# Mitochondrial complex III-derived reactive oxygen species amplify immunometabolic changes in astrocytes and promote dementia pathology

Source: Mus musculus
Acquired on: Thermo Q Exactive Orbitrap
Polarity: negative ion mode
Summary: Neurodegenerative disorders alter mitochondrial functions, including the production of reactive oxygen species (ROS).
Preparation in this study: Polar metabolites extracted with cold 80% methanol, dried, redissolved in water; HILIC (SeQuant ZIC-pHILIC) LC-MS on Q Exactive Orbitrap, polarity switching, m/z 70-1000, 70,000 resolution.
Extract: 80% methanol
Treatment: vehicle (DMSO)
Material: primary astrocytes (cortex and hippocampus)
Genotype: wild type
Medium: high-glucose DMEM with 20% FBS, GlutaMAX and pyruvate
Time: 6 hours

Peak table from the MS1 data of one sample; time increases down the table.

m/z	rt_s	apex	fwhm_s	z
209.934	714	1.2e5	13	-
184.022	714	8.8e4	15	-
297.106	714	7.7e4	9	-
295.018	714	6.2e4	10	-
276.986	714	6.1e4	15	-
256.236	714	5.0e4	51	-
177.982	714	4.4e4	15	-
253.092	714	4.0e4	24	-
174.828	714	4.0e4	6	-
142.026	714	4.0e4	16	-
80.917	714	4.0e4	20	-
261.046	714	3.6e4	9	-
132.900	714	3.5e4	34	-
250.144	714	3.3e4	12	-
194.045	715	2.7e5	16	-
349.093	715	2.3e5	11	-
293.010	715	1.9e5	11	-
175.061	715	1.6e5	16	-
274.104	715	1.5e5	13	-
125.024	715	1.4e5	38	-
117.929	715	1.4e5	23	-
258.982	715	1.3e5	21	-
217.018	715	1.1e5	12	-
126.056	715	7.6e4	78	-
295.006	715	7.3e4	11	-
172.830	715	6.6e4	15	-
237.988	715	6.1e4	10	-
325.028	715	6.0e4	7	-
211.931	715	5.2e4	10	-
274.141	715	5.0e4	18	-
142.015	715	4.9e4	26	-
189.040	715	4.4e4	32	-
178.044	715	4.1e4	26	-
137.003	715	3.9e4	22	-
217.015	715	3.5e4	9	-
197.970	717	3.6e5	11	-
78.959	717	3.0e5	10	-
281.030	717	2.9e5	9	-
175.024	717	2.4e5	11	-
303.012	717	2.1e5	9	-
282.033	717	2.1e5	20	-
217.989	717	1.1e5	13	-
217.021	717	1.0e5	11	-
325.041	717	8.5e4	9	-
323.078	717	8.2e4	11	-
547.168	717	7.8e4	9	-
304.005	717	6.6e4	11	-
217.119	717	6.1e4	12	-
365.031	717	5.9e4	15	-
155.065	717	4.5e4	11	-
167.046	717	4.3e4	41	-
284.098	717	4.2e4	16	-
469.076	717	4.0e4	6	-
166.051	717	3.5e4	28	-
343.036	717	3.5e4	21	-
180.030	717	3.5e4	22	-
134.025	717	3.4e4	22	-
116.972	718	1.9e5	18	-
179.014	718	1.7e5	58	-
312.025	718	8.7e4	6	-
304.017	718	8.4e4	11	-
286.911	718	6.5e4	11	-
334.007	718	5.9e4	7	-
334.054	718	4.9e4	15	-
82.041	718	4.6e4	59	-
238.981	718	4.0e4	12	-
279.973	718	4.0e4	6	-
202.026	719	4.1e5	75	-
266.088	719	2.3e5	15	-
282.023	719	1.9e5	12	-
265.083	719	1.4e5	13	-
174.031	719	1.1e5	11	-
362.007	719	7.4e4	23	-
253.009	719	6.8e4	9	-
328.924	719	4.4e4	22	-
331.072	719	3.9e4	27	-
298.114	719	3.6e4	9	-
172.061	719	3.4e4	27	-
445.082	720	6.4e4	13	-
438.983	720	4.9e4	17	-
321.087	720	4.7e4	12	-
215.067	720	4.4e4	11	-
154.026	720	3.7e4	21	-
99.006	721	1.9e5	51	-
240.063	721	6.6e4	11	-
248.077	721	5.1e4	9	-
103.004	721	4.4e4	20	-
119.025	721	4.0e4	40	-
363.003	721	3.9e4	20	-
96.987	721	3.7e4	16	-
303.997	721	3.7e4	21	-
108.045	721	3.7e4	17	-
125.044	721	3.3e4	7	-
118.023	721	3.2e4	21	-
171.041	723	1.7e5	12	-
360.010	723	1.5e5	22	-
412.073	723	1.3e5	10	-
193.035	723	1.2e5	16	-
260.088	723	1.2e5	18	-
506.155	723	7.1e4	21	-
